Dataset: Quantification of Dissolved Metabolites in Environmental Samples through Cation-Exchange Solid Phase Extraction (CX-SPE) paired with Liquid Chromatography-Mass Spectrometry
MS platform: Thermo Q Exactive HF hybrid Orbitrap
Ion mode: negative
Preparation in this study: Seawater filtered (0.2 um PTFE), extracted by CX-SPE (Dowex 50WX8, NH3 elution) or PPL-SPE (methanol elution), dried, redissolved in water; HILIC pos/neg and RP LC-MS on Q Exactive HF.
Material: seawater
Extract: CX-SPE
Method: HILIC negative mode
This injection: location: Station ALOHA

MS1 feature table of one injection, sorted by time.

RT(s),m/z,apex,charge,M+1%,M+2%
174,179.057,6.3e4,-,-,-
174,211.074,5.9e4,-,-,-
174,139.996,5.4e4,-,-,-
174,528.004,5.2e4,-,-,-
175,337.907,2.6e5,-,-,-
175,204.034,1.9e5,2,38,-
175,132.867,1.6e5,-,-,-
175,140.962,1.2e5,-,-,-
175,169.833,1.0e5,-,-,-
175,227.254,7.3e4,-,-,-
175,136.998,7.0e4,-,-,-
175,127.003,6.0e4,-,-,-
175,313.932,5.4e4,-,-,-
176,81.952,1.1e5,-,-,-
176,302.921,7.8e4,-,-,-
176,288.058,7.4e4,-,-,-
176,224.944,5.5e4,-,-,-
177,140.964,3.0e5,-,-,-
177,61.115,2.0e5,-,-,-
177,241.051,6.9e4,-,-,-
177,61.004,5.8e4,-,-,-
177,230.105,5.7e4,-,-,-
177,341.827,4.8e4,-,-,-
177,343.825,4.4e4,-,-,-
177,122.962,4.4e4,-,-,-
178,167.053,1.2e5,-,-,-
178,61.036,6.8e4,-,-,-
178,338.993,6.1e4,-,-,-
179,227.251,6.9e4,-,-,-
180,91.039,6.0e4,-,-,-
181,201.023,1.8e5,-,-,-
183,122.035,3.0e5,-,-,-
183,144.056,2.4e5,-,-,-
183,260.916,2.1e5,-,-,-
183,198.078,2.1e5,-,-,-
183,135.067,1.9e5,-,-,-
183,161.083,1.5e5,-,-,-
183,202.073,1.4e5,-,-,-
183,158.046,1.3e5,-,-,-
183,174.078,1.2e5,-,-,-
183,160.062,1.2e5,-,-,-
183,135.056,1.2e5,-,-,-
183,225.089,1.2e5,-,-,-
183,156.056,1.2e5,-,-,-
183,133.040,1.1e5,-,-,-
183,119.024,1.0e5,-,-,-
183,157.991,9.5e4,-,-,-
183,164.082,9.2e4,-,-,-
183,148.062,8.5e4,-,-,-
183,142.040,8.4e4,-,-,-
183,201.089,8.2e4,-,-,-
183,122.071,8.2e4,-,-,-
183,134.059,7.0e4,-,-,-
183,200.173,6.0e4,-,-,-
183,187.073,5.8e4,-,-,-
183,150.030,5.8e4,-,-,-
183,182.047,5.6e4,-,-,-
183,149.083,5.3e4,-,-,-
183,178.073,4.7e4,-,-,-
185,227.105,6.0e4,-,-,-
185,61.017,1.6e5,-,-,-
185,167.053,1.3e5,-,-,-
185,227.031,6.1e4,-,-,-
186,262.914,2.2e5,-,-,-
186,326.188,5.3e4,-,-,-
186,197.009,4.9e4,-,-,-
187,215.002,2.5e5,-,-,-
187,116.024,2.2e5,-,-,-
187,89.013,2.1e5,-,-,-
187,184.062,1.7e5,-,-,-
187,119.060,1.6e5,-,-,-
187,200.094,1.5e5,-,-,-
187,188.094,9.8e4,-,-,-
187,133.059,9.1e4,-,-,-
187,176.082,9.1e4,-,-,-
187,115.029,8.5e4,-,-,-
187,117.020,7.5e4,-,-,-
187,199.073,6.5e4,-,-,-
187,328.156,6.1e4,-,-,-
187,158.054,6.1e4,-,-,-
187,212.016,5.9e4,-,-,-
187,147.030,5.9e4,-,-,-
187,146.046,5.9e4,-,-,-
187,189.089,5.8e4,-,-,-
187,241.085,5.8e4,-,-,-
187,230.105,5.6e4,-,-,-
187,218.105,5.0e4,-,-,-
187,215.105,4.6e4,-,-,-
188,186.078,3.2e5,-,-,-
188,138.066,2.8e5,-,-,-
188,162.067,2.2e5,-,-,-
188,134.071,1.8e5,-,-,-
188,216.089,1.2e5,-,-,-
188,210.078,1.2e5,-,-,-
188,161.046,1.1e5,-,-,-
188,205.017,7.9e4,-,-,-
188,198.040,7.5e4,-,-,-
189,66.009,2.7e5,-,-,-
189,149.046,2.1e5,-,-,-
189,162.078,2.0e5,-,-,-
